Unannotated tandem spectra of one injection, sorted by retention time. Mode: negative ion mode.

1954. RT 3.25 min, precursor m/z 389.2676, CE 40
389.2674   26
307.2642   100
301.7887   19
73.9656   9
59.0126   56

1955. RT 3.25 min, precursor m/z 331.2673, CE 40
331.2672   100
313.2567   20
301.8086   12
301.7686   11
301.7190   5
295.2457   17
215.2391   7
59.0126   7

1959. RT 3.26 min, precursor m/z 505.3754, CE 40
445.3551   7
344.3165   6
301.8060   19
301.7661   11
297.0139   5
200.1030   7
166.8789   5
86.0219   6
63.0167   5
59.0126   100

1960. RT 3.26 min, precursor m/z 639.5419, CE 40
307.2638   100
301.8111   24
301.7748   41
232.8856   15
159.1866   15
109.0817   14
84.8830   16
61.9870   20

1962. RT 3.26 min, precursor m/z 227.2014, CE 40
227.2012   100
186.2079   7
144.1467   5
142.9925   6
94.8990   6

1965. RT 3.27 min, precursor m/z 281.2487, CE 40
281.2487   100
281.1734   1

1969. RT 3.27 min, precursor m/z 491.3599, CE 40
337.1012   78
301.7805   100
210.7671   77
107.9766   77
66.0084   68

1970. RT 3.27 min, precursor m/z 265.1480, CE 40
265.1482   100
256.9718   4
170.1849   4
96.9590   96

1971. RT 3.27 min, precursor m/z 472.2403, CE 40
334.3674   6
308.2117   7
301.8176   7
301.7817   17
214.1030   5
124.0061   12
106.9797   26
80.9639   25
79.9561   100
61.9871   46

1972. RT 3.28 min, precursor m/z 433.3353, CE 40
301.7861   23
148.8587   19
138.0173   20
59.0125   100
57.9288   18

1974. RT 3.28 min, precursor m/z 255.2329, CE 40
255.2328   100
255.1694   1

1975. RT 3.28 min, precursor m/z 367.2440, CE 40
359.2716   83
301.7831   100
89.0253   70
52.0534   70
50.0025   69

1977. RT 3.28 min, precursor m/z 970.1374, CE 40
733.1091   59
301.7848   100
193.9347   67
84.9458   58
73.9998   61

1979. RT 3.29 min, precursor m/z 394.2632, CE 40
61.9870   100
59.0127   18
55.8934   7
54.0780   7

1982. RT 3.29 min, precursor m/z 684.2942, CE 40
312.2907   100
301.7840   60
235.0838   28
204.0538   27
102.1013   25
80.0897   25

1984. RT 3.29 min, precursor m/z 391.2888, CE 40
59.0126   100

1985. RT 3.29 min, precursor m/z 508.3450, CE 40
508.3430   35
471.5590   6
311.2960   100
301.7806   11
196.0365   7
102.9719   6
90.0930   6
85.0455   8
78.9581   12
61.9870   39

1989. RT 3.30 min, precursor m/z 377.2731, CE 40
345.5608   36
301.8029   54
295.2643   100
244.9921   33
210.4057   31
135.5143   31
127.2220   29
101.6016   29
100.6792   35
88.8118   29
76.2900   32
62.3594   29
50.8708   34

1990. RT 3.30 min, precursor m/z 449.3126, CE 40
421.7648   36
301.8174   35
301.7802   100
215.8688   46
108.1456   35

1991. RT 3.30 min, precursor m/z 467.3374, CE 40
301.7918   26
175.8121   11
99.9660   9
96.9592   13
86.0267   10
59.0126   100

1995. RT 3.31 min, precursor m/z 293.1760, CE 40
293.1771   68
249.1860   15
236.1053   79
221.1542   100
220.1465   55
205.1241   8
193.1588   55
192.1150   21
136.0885   22
110.9347   4
96.9587   26
71.0127   5

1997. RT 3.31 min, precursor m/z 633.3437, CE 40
623.2712   11
353.1930   10
301.8003   15
199.8074   12
160.0234   10
158.1375   11
116.0020   10
61.9872   100

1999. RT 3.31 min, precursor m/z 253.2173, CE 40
253.2171   100
180.9170   1

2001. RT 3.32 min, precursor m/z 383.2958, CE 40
383.2950   100
339.3058   7
301.8123   8
301.7779   8
139.8271   5
83.0491   8
59.0125   7

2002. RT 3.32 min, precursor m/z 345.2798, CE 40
345.2798   100
301.7746   12
82.9255   8
81.0677   9
53.0544   8

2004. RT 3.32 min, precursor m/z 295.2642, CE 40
295.2640   100
191.0371   1
173.2837   1
125.3033   1
122.5772   1
79.2262   1
73.8145   1
73.2739   1

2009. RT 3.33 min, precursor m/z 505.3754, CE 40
445.3554   7
411.8903   6
377.9041   5
301.7935   11
184.8199   5
59.0126   100

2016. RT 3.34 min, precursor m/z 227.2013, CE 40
227.2012   100
58.5886   7
51.0167   5

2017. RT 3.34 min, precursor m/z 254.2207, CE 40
254.2206   100
110.8495   7
97.2719   7
88.5480   7
83.8720   8
70.4393   8
56.2148   7

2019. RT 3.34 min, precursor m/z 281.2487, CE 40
281.2486   100
70.3101   1

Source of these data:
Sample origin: Homo sapiens
Acquired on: Thermo Q Exactive HF hybrid Orbitrap
This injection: strain: A549; material: A549 cells; treatment: mock infection (DMEM only); time: 4 days
Title: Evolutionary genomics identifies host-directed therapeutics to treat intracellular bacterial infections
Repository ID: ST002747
